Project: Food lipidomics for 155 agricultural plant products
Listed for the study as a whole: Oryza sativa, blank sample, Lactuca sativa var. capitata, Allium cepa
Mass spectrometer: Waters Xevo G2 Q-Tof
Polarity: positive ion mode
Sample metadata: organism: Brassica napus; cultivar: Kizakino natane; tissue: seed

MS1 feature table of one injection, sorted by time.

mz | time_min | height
371.314 | 12.55 | 1.3e3
400.350 | 12.55 | 5.9e2
822.751 | 12.55 | 5.8e2
139.043 | 12.55 | 5.4e2
198.156 | 12.55 | 4.9e2
119.089 | 12.55 | 4.1e2
127.112 | 12.55 | 4.0e2
130.052 | 12.55 | 3.8e2
485.422 | 12.55 | 3.4e2
327.010 | 12.55 | 5.3e2
156.113 | 12.55 | 5.2e2
139.047 | 12.55 | 4.3e2
401.221 | 12.55 | 4.1e2
808.754 | 12.55 | 3.6e2
824.779 | 12.55 | 3.3e2
195.132 | 12.56 | 7.1e2
305.258 | 12.56 | 4.3e2
166.961 | 12.56 | 3.9e2
428.386 | 12.56 | 5.1e2
226.179 | 12.56 | 4.7e2
384.351 | 12.57 | 4.2e2
1045.984 | 12.57 | 6.6e2
824.750 | 12.57 | 6.0e2
1072.022 | 12.57 | 5.2e2
267.144 | 12.57 | 4.6e2
836.776 | 12.58 | 3.8e2
193.147 | 12.58 | 8.9e2
810.758 | 12.58 | 5.2e2
485.431 | 12.58 | 5.1e2
391.232 | 12.58 | 7.4e2
852.796 | 12.58 | 4.6e2
445.409 | 12.58 | 3.9e2
114.089 | 12.59 | 4.0e2
142.121 | 12.59 | 3.5e2
405.265 | 12.59 | 3.3e2
207.986 | 12.59 | 3.3e2
207.159 | 12.59 | 6.2e2
900.808 | 12.59 | 6.1e2
1070.997 | 12.59 | 5.6e2
421.326 | 12.59 | 4.0e2
171.149 | 12.60 | 1.4e3
824.792 | 12.60 | 4.8e2
504.323 | 12.60 | 4.7e2
267.146 | 12.60 | 4.6e2
127.110 | 12.60 | 3.8e2
187.124 | 12.60 | 7.4e2
441.304 | 12.60 | 5.7e2
850.769 | 12.60 | 5.5e2
183.101 | 12.60 | 3.5e2
444.403 | 12.61 | 1.0e3
427.385 | 12.61 | 1.3e3
237.173 | 12.62 | 5.5e2
164.960 | 12.62 | 3.4e2
1044.978 | 12.62 | 1.2e3
450.329 | 12.62 | 4.3e2
327.261 | 12.62 | 4.0e2
417.373 | 12.63 | 4.3e2
519.293 | 12.63 | 4.2e2
401.209 | 12.63 | 4.0e2
1046.001 | 12.63 | 8.1e2
198.162 | 12.63 | 4.9e2
244.193 | 12.63 | 4.8e2
199.172 | 12.64 | 5.9e2
271.271 | 12.64 | 3.5e2
101.059 | 12.64 | 3.4e2
371.316 | 12.65 | 8.7e2
477.360 | 12.65 | 3.6e2
898.804 | 12.65 | 3.3e2
338.340 | 12.65 | 7.5e2
823.763 | 12.65 | 4.0e2
279.157 | 12.65 | 1.7e3
413.268 | 12.65 | 6.1e2
900.797 | 12.65 | 5.1e2
903.828 | 12.65 | 4.0e2
198.157 | 12.65 | 3.9e2
1045.979 | 12.66 | 8.7e2
477.372 | 12.66 | 7.3e2
418.241 | 12.66 | 5.9e2
102.092 | 12.66 | 5.4e2
428.379 | 12.66 | 5.2e2
127.112 | 12.66 | 5.0e2
393.289 | 12.66 | 4.9e2
420.317 | 12.66 | 1.7e3
450.361 | 12.66 | 4.7e2
433.336 | 12.66 | 4.0e2
164.958 | 12.67 | 3.8e2
384.347 | 12.67 | 3.4e2
151.098 | 12.67 | 1.2e3
187.123 | 12.67 | 4.6e2
327.011 | 12.67 | 3.8e2
114.092 | 12.68 | 6.7e2
156.115 | 12.68 | 5.5e2
157.132 | 12.68 | 4.8e2
399.345 | 12.68 | 1.6e3
193.141 | 12.68 | 1.0e3
207.159 | 12.69 | 6.8e2
902.819 | 12.69 | 6.5e2
444.406 | 12.69 | 5.5e2
329.007 | 12.69 | 3.9e2
449.330 | 12.70 | 6.8e2
898.770 | 12.70 | 4.4e2
237.173 | 12.71 | 1.1e3
309.230 | 12.71 | 5.5e2
1044.973 | 12.71 | 4.6e2
371.312 | 12.71 | 8.1e2
173.082 | 12.71 | 3.3e2
1044.988 | 12.72 | 5.4e2
416.369 | 12.72 | 5.1e2
237.168 | 12.72 | 4.6e2
139.043 | 12.72 | 4.2e2
449.355 | 12.73 | 5.2e2
114.096 | 12.73 | 4.3e2
338.342 | 12.73 | 3.3e2
900.792 | 12.73 | 1.4e3
195.120 | 12.73 | 6.9e2
477.368 | 12.73 | 4.9e2
139.051 | 12.74 | 4.4e2
151.098 | 12.74 | 8.5e2
327.075 | 12.74 | 6.8e2
902.803 | 12.74 | 6.0e2
171.128 | 12.74 | 4.3e2
156.114 | 12.74 | 3.4e2
418.241 | 12.75 | 5.9e2
187.123 | 12.75 | 5.3e2
185.121 | 12.75 | 3.3e2
392.282 | 12.75 | 1.3e3
420.320 | 12.75 | 1.2e3
195.124 | 12.75 | 9.7e2
293.168 | 12.75 | 5.1e2
449.332 | 12.75 | 4.4e2
149.025 | 12.76 | 1.1e3
450.363 | 12.76 | 6.0e2
393.290 | 12.76 | 4.1e2
450.328 | 12.76 | 6.1e2
198.161 | 12.76 | 3.6e2
199.165 | 12.76 | 3.4e2
405.274 | 12.76 | 3.3e2
449.345 | 12.76 | 4.7e2
125.935 | 12.76 | 4.2e2
338.349 | 12.76 | 3.7e2
444.395 | 12.77 | 4.5e2
237.172 | 12.77 | 4.1e2
144.981 | 12.78 | 1.2e3
371.317 | 12.78 | 5.5e2
401.217 | 12.78 | 4.0e2
157.135 | 12.78 | 3.8e2
156.117 | 12.78 | 4.9e2
372.320 | 12.78 | 4.7e2
186.043 | 12.78 | 3.5e2
279.161 | 12.79 | 7.4e2
267.145 | 12.79 | 5.9e2
427.376 | 12.79 | 5.7e2
207.152 | 12.79 | 3.6e2
119.091 | 12.80 | 5.3e2
207.167 | 12.80 | 3.9e2
182.194 | 12.80 | 3.9e2
309.230 | 12.81 | 5.7e2
111.094 | 12.81 | 5.5e2
130.051 | 12.81 | 3.8e2
193.145 | 12.81 | 8.3e2
413.269 | 12.81 | 6.8e2
392.301 | 12.81 | 3.9e2
142.939 | 12.81 | 3.8e2
234.052 | 12.82 | 8.7e2
392.280 | 12.82 | 6.9e2
327.008 | 12.82 | 4.5e2
279.154 | 12.82 | 6.1e2
166.958 | 12.82 | 4.3e2
230.245 | 12.82 | 5.0e2
100.074 | 12.83 | 6.5e2
450.331 | 12.83 | 5.9e2
102.093 | 12.83 | 4.8e2
171.133 | 12.83 | 9.9e2
441.295 | 12.83 | 3.9e2
184.983 | 12.84 | 6.5e2
420.321 | 12.84 | 5.2e2
149.021 | 12.84 | 6.5e2
228.197 | 12.85 | 1.2e3
392.289 | 12.85 | 7.0e2
279.160 | 12.85 | 6.4e2
413.257 | 12.85 | 3.7e2
123.931 | 12.85 | 3.7e2
146.980 | 12.86 | 1.0e3
207.162 | 12.86 | 3.4e2
327.005 | 12.86 | 3.4e2
420.330 | 12.87 | 3.5e2
139.045 | 12.87 | 6.1e2
195.122 | 12.87 | 5.8e2
111.094 | 12.88 | 5.1e2
198.158 | 12.89 | 4.3e2
156.119 | 12.89 | 4.1e2
193.153 | 12.90 | 5.5e2
103.113 | 12.90 | 5.3e2
226.186 | 12.90 | 4.5e2
200.058 | 12.90 | 4.8e2
419.313 | 12.91 | 9.0e2
392.285 | 12.91 | 5.3e2
130.045 | 12.91 | 4.6e2
135.107 | 12.91 | 3.4e2
163.124 | 12.91 | 6.3e2
117.091 | 12.92 | 3.8e2
237.166 | 12.92 | 3.7e2
156.112 | 12.92 | 4.4e2
123.930 | 12.92 | 3.4e2
205.078 | 12.93 | 3.3e2
182.191 | 12.93 | 4.8e2
234.056 | 12.93 | 4.1e2
171.149 | 12.94 | 1.5e3
193.143 | 12.94 | 5.1e2
267.143 | 12.94 | 4.0e2
251.181 | 12.94 | 9.4e2
195.125 | 12.95 | 4.9e2
145.020 | 12.95 | 4.2e2
163.127 | 12.95 | 3.9e2
117.092 | 12.96 | 5.3e2
186.045 | 12.96 | 1.1e3
215.020 | 12.96 | 3.7e2
139.047 | 12.97 | 7.7e2
125.986 | 12.97 | 5.4e2
207.155 | 12.98 | 4.2e2
279.152 | 12.98 | 3.6e2
419.315 | 12.98 | 3.7e2
129.107 | 12.98 | 7.6e2
149.024 | 12.99 | 5.0e2
195.131 | 12.99 | 4.9e2
167.014 | 12.99 | 4.5e2
237.175 | 12.99 | 3.9e2
140.000 | 12.99 | 3.7e2
166.959 | 12.99 | 3.5e2
219.092 | 12.99 | 3.5e2
102.091 | 12.99 | 6.8e2
156.115 | 12.99 | 3.3e2
125.990 | 13.01 | 6.6e2
164.009 | 13.01 | 5.4e2
107.069 | 13.01 | 4.1e2
205.081 | 13.01 | 3.3e2
200.061 | 13.03 | 6.5e2
119.090 | 13.04 | 4.4e2
125.985 | 13.05 | 4.0e2
166.962 | 13.05 | 3.3e2
140.002 | 13.07 | 9.2e2
114.091 | 13.07 | 6.4e2
193.140 | 13.09 | 5.3e2
195.124 | 13.11 | 3.9e2
125.989 | 13.11 | 3.3e2
121.119 | 13.12 | 1.2e3
251.186 | 13.13 | 1.0e3
139.044 | 13.13 | 4.6e2
193.144 | 13.14 | 6.0e2
167.012 | 13.16 | 4.4e2
119.087 | 13.17 | 4.4e2
151.094 | 13.17 | 4.0e2
164.016 | 13.20 | 9.5e2
125.985 | 13.21 | 3.7e2
195.129 | 13.22 | 3.7e2
166.013 | 13.23 | 5.2e2
228.193 | 13.24 | 8.4e2
164.013 | 13.28 | 1.2e3
187.127 | 13.28 | 3.6e2
164.959 | 13.31 | 3.7e2
151.097 | 13.32 | 7.4e2
144.950 | 13.33 | 3.6e2
144.940 | 13.33 | 3.3e2
129.099 | 13.34 | 7.3e2
391.293 | 13.35 | 4.3e2
139.045 | 13.35 | 4.1e2
258.119 | 13.36 | 3.9e2
198.095 | 13.38 | 3.6e2
114.092 | 13.39 | 5.3e2
151.101 | 13.39 | 3.6e2
147.984 | 13.40 | 1.4e3
111.095 | 13.40 | 3.5e2
166.010 | 13.42 | 4.2e2
228.196 | 13.42 | 7.6e2
193.150 | 13.42 | 4.1e2
123.930 | 13.42 | 3.4e2
166.015 | 13.45 | 3.7e2
193.141 | 13.46 | 5.3e2
103.930 | 13.46 | 3.7e2
111.094 | 13.47 | 3.6e2
251.184 | 13.53 | 6.5e2
138.072 | 13.56 | 4.4e2
215.025 | 13.57 | 4.7e2
114.093 | 13.57 | 6.0e2
166.012 | 13.57 | 4.3e2
195.125 | 13.58 | 5.6e2
102.089 | 13.58 | 4.0e2
130.050 | 13.58 | 3.8e2
119.084 | 13.59 | 4.4e2
258.118 | 13.59 | 3.6e2
151.092 | 13.60 | 3.9e2
391.284 | 13.61 | 5.5e2
163.134 | 13.63 | 3.4e2
187.131 | 13.64 | 4.4e2
195.130 | 13.64 | 4.0e2
164.012 | 13.66 | 6.6e2
114.097 | 13.66 | 4.7e2
190.958 | 13.67 | 1.7e3
156.114 | 13.67 | 4.5e2
194.119 | 13.67 | 3.7e2
228.196 | 13.68 | 9.3e2
129.104 | 13.69 | 1.2e3
251.186 | 13.69 | 1.0e3
151.104 | 13.69 | 5.3e2
145.981 | 13.70 | 1.7e3
119.091 | 13.71 | 3.9e2
215.020 | 13.73 | 5.0e2
207.161 | 13.73 | 3.9e2
199.164 | 13.77 | 3.6e2
237.171 | 13.77 | 3.4e2
193.146 | 13.79 | 4.1e2
147.984 | 13.80 | 7.5e2
195.121 | 13.80 | 5.7e2
163.135 | 13.80 | 3.5e2
391.288 | 13.81 | 3.9e2
228.197 | 13.82 | 1.5e3
151.097 | 13.83 | 4.9e2
139.044 | 13.86 | 6.7e2
258.119 | 13.86 | 3.6e2
251.190 | 13.87 | 8.0e2
114.088 | 13.88 | 3.4e2
151.099 | 13.90 | 4.3e2
145.987 | 13.91 | 1.2e3
182.191 | 13.92 | 3.8e2
193.142 | 13.93 | 5.9e2
245.003 | 13.93 | 4.5e2
153.134 | 13.93 | 3.6e2
171.127 | 13.94 | 8.9e2
171.149 | 13.95 | 1.8e3
215.026 | 13.96 | 5.3e2
111.092 | 13.98 | 3.8e2
114.093 | 14.00 | 4.2e2
190.961 | 14.01 | 1.4e3
391.285 | 14.02 | 6.0e2
155.975 | 14.02 | 4.3e2
267.144 | 14.03 | 4.9e2
198.157 | 14.03 | 3.7e2
129.106 | 14.03 | 6.5e2
251.183 | 14.04 | 7.6e2
163.131 | 14.04 | 5.9e2
207.159 | 14.04 | 4.8e2
190.956 | 14.08 | 1.4e3
245.006 | 14.09 | 4.3e2
267.148 | 14.09 | 4.3e2
119.088 | 14.09 | 4.1e2
139.050 | 14.09 | 3.8e2
114.092 | 14.10 | 7.8e2
195.123 | 14.10 | 6.6e2
196.999 | 14.12 | 3.3e2
139.043 | 14.14 | 6.4e2
166.013 | 14.14 | 3.4e2
194.114 | 14.16 | 3.3e2
251.185 | 14.17 | 7.6e2
163.125 | 14.17 | 7.0e2
391.278 | 14.17 | 4.5e2
193.145 | 14.19 | 3.3e2
164.013 | 14.20 | 4.4e2
258.122 | 14.21 | 4.5e2
121.117 | 14.21 | 4.3e2
187.131 | 14.21 | 3.3e2
156.115 | 14.23 | 4.8e2
418.250 | 14.24 | 5.4e2
198.156 | 14.24 | 3.9e2
179.116 | 14.26 | 5.0e2
123.930 | 14.27 | 4.5e2
166.959 | 14.28 | 3.5e2
119.088 | 14.29 | 6.8e2
156.115 | 14.30 | 6.7e2
188.963 | 14.32 | 1.2e3
151.098 | 14.32 | 4.7e2
392.288 | 14.32 | 4.1e2
171.133 | 14.32 | 3.7e2
166.954 | 14.34 | 6.4e2
228.194 | 14.35 | 4.7e2
114.095 | 14.37 | 6.9e2
193.145 | 14.37 | 6.4e2
195.122 | 14.37 | 6.0e2
215.021 | 14.37 | 3.9e2
105.955 | 14.39 | 9.4e2
251.188 | 14.39 | 6.6e2
156.113 | 14.39 | 4.6e2
193.138 | 14.40 | 9.1e2
153.124 | 14.40 | 4.0e2
318.141 | 14.41 | 4.2e2
228.194 | 14.42 | 1.0e3
279.160 | 14.44 | 5.9e2
188.959 | 14.45 | 1.8e3
235.166 | 14.47 | 4.0e2
